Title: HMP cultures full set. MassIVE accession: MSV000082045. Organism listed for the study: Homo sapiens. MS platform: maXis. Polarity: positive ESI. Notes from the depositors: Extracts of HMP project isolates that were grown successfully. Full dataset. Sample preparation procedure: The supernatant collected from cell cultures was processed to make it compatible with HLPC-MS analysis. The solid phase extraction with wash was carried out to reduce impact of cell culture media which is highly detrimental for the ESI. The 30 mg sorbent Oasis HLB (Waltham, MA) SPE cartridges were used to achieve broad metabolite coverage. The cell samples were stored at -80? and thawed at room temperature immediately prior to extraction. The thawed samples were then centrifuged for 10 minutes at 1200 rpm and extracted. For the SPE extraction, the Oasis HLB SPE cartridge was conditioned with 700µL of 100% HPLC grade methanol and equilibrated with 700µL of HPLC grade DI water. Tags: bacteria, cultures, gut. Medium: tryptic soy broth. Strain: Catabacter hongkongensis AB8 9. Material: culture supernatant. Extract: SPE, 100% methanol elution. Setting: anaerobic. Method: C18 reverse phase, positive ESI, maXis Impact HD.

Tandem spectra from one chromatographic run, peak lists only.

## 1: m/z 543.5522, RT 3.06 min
	86.0554 (111)
	116.0166 (1000)
	117.0195 (89)
	119.9988 (172)
	183.0631 (102)
	229.0499 (399)
	233.0314 (479)
	234.0330 (76)
	261.0140 (98)
	358.0233 (92)

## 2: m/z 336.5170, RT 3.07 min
	86.0563 (358)
	116.0167 (1000)
	117.9862 (159)
	145.9670 (231)
	231.0174 (408)
	232.0180 (101)
	233.9368 (114)
	259.0022 (174)
	318.9936 (335)
	328.0262 (106)

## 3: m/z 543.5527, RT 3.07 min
	116.0162 (1000)
	120.0005 (210)
	120.0249 (96)
	180.0190 (190)
	223.0409 (243)
	229.0491 (399)
	233.0314 (358)
	251.0225 (329)
	261.0147 (103)
	279.0052 (202)

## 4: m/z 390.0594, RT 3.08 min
	120.0254 (140)
	132.0198 (263)
	188.0570 (804)
	189.0598 (93)
	245.0524 (198)
	273.0341 (390)
	274.0363 (52)
	277.0276 (1000)
	278.0299 (150)
	390.0593 (617)

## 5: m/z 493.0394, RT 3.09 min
	86.0561 (218)
	116.0161 (243)
	194.0281 (1000)
	223.0406 (773)
	229.0504 (899)
	251.0213 (410)
	279.0065 (880)
	348.0347 (274)
	447.0560 (221)
	493.0435 (308)

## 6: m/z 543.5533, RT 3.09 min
	116.0158 (253)
	152.0007 (253)
	154.0517 (322)
	180.0193 (826)
	195.0585 (188)
	223.0417 (1000)
	224.0452 (146)
	229.0493 (149)
	251.0238 (721)
	279.0070 (490)

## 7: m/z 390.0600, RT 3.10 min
	86.0569 (71)
	120.0243 (125)
	132.0196 (192)
	188.0563 (668)
	245.0501 (156)
	246.0546 (59)
	273.0342 (274)
	277.0269 (1000)
	278.0341 (104)
	390.0598 (550)

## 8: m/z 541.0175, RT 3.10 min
	116.0160 (215)
	152.0010 (259)
	154.0521 (199)
	180.0191 (718)
	195.0593 (307)
	223.0409 (835)
	229.0513 (249)
	251.0247 (1000)
	252.0247 (156)
	279.0064 (725)

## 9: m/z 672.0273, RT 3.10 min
	183.0632 (482)
	211.0481 (659)
	229.0493 (379)
	233.9464 (519)
	251.9462 (454)
	318.9943 (775)
	326.0576 (1000)
	327.0630 (287)
	346.9771 (369)
	443.9829 (446)

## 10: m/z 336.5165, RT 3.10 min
	116.0172 (1000)
	145.9615 (224)
	231.0163 (502)
	233.9381 (255)
	246.0159 (228)
	258.9953 (297)
	268.0103 (371)
	273.9984 (525)
	319.9826 (625)
	320.9900 (262)

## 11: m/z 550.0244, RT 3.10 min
	116.0174 (261)
	120.0259 (260)
	183.0670 (271)
	215.0387 (234)
	230.0079 (982)
	337.0700 (456)
	358.9949 (364)
	365.0485 (322)
	546.9692 (1000)
	547.9722 (362)

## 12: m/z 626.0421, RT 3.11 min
	159.9771 (425)
	177.9796 (296)
	183.0656 (313)
	187.9590 (413)
	205.9615 (346)
	211.0476 (480)
	273.0100 (1000)
	300.9911 (501)
	326.0575 (764)
	398.0001 (537)

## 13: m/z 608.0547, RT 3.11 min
	86.0568 (244)
	205.9849 (192)
	215.0421 (226)
	229.0504 (227)
	250.9848 (494)
	259.0351 (198)
	319.0177 (358)
	326.0594 (186)
	336.0384 (1000)
	364.0183 (267)

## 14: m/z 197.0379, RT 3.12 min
	100.0324 (68)
	113.0208 (55)
	123.0239 (58)
	125.0622 (55)
	137.0116 (92)
	141.0657 (73)
	154.0042 (134)
	169.0616 (55)
	180.0118 (79)
	197.0391 (1000)

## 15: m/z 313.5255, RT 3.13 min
	86.0575 (154)
	116.0174 (770)
	159.9770 (414)
	177.9800 (486)
	187.9589 (210)
	205.9620 (307)
	273.0089 (1000)
	274.0139 (156)
	300.9926 (760)
	301.9937 (124)

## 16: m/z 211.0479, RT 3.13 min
	80.0108 (51)
	86.0566 (209)
	98.0149 (87)
	138.0590 (38)
	153.9948 (68)
	164.0305 (178)
	166.0433 (72)
	182.0343 (67)
	183.0623 (175)
	211.0485 (1000)

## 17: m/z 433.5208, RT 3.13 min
	118.0319 (87)
	126.0330 (166)
	154.0155 (307)
	180.0212 (130)
	209.0682 (84)
	223.0426 (221)
	251.0244 (127)
	279.0076 (117)
	306.0781 (1000)
	307.0794 (183)

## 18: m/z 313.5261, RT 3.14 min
	86.0564 (199)
	116.0174 (705)
	159.9772 (414)
	177.9788 (440)
	183.0667 (77)
	187.9597 (273)
	205.9612 (260)
	273.0097 (1000)
	274.0120 (150)
	300.9920 (671)

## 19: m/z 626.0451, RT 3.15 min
	159.9774 (272)
	177.9799 (240)
	183.0656 (393)
	187.9595 (260)
	205.9624 (221)
	211.0481 (749)
	273.0103 (868)
	300.9925 (622)
	326.0593 (1000)
	398.0013 (753)

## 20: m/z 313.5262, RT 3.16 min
	86.0574 (205)
	116.0176 (710)
	159.9776 (317)
	177.9797 (465)
	187.9601 (262)
	205.9622 (323)
	273.0109 (1000)
	274.0156 (121)
	300.9930 (545)
	301.9965 (79)

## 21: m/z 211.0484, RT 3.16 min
	86.0567 (167)
	98.0143 (59)
	111.0389 (25)
	114.0404 (44)
	133.0427 (28)
	151.0049 (27)
	154.0043 (61)
	168.0625 (28)
	183.0679 (105)
	211.0465 (1000)

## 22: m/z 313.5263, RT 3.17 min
	86.0569 (279)
	116.0175 (805)
	159.9775 (246)
	177.9804 (374)
	187.9609 (203)
	200.0731 (640)
	205.9609 (167)
	273.0099 (1000)
	274.0131 (158)
	300.9913 (740)

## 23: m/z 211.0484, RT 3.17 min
	81.0314 (44)
	86.0563 (392)
	98.0163 (148)
	114.0362 (48)
	115.0425 (54)
	154.0066 (99)
	155.0871 (46)
	183.0682 (156)
	184.0182 (49)
	211.0472 (1000)

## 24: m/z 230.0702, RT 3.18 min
	86.0566 (806)
	87.0612 (43)
	99.0349 (153)
	100.0349 (20)
	132.0417 (1000)
	133.0464 (92)
	181.0137 (43)
	184.0857 (91)
	185.0907 (25)
	230.0688 (32)

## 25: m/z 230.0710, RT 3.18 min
	86.0567 (687)
	87.0613 (41)
	99.0352 (180)
	100.0396 (14)
	132.0415 (1000)
	133.0435 (71)
	184.0863 (104)
	185.0894 (14)
	212.0694 (11)
	230.0695 (45)

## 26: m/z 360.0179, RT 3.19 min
	102.9904 (308)
	156.0105 (263)
	168.0031 (453)
	170.0193 (235)
	270.0267 (812)
	282.0196 (412)
	296.0305 (223)
	300.0242 (732)
	314.0363 (218)
	360.0179 (1000)

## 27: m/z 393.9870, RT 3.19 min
	155.0017 (162)
	156.0080 (330)
	168.0026 (205)
	292.0010 (449)
	303.9961 (678)
	315.9887 (509)
	329.9993 (315)
	333.9911 (1000)
	375.9832 (171)
	393.9874 (820)

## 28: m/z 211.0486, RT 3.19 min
	86.0564 (175)
	86.0724 (45)
	133.0121 (35)
	136.0406 (33)
	138.0685 (49)
	154.0056 (61)
	155.0054 (32)
	166.9712 (31)
	183.0495 (41)
	211.0479 (1000)

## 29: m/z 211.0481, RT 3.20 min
	81.0089 (54)
	86.0572 (146)
	98.0134 (146)
	110.0288 (54)
	125.0139 (59)
	138.0643 (66)
	154.0029 (164)
	155.0804 (73)
	184.0582 (46)
	211.0486 (1000)

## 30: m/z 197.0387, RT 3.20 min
	95.0429 (51)
	98.0152 (106)
	100.0341 (44)
	112.0657 (39)
	127.9837 (52)
	154.0034 (111)
	169.0555 (106)
	181.0372 (35)
	184.0872 (39)
	197.0394 (1000)
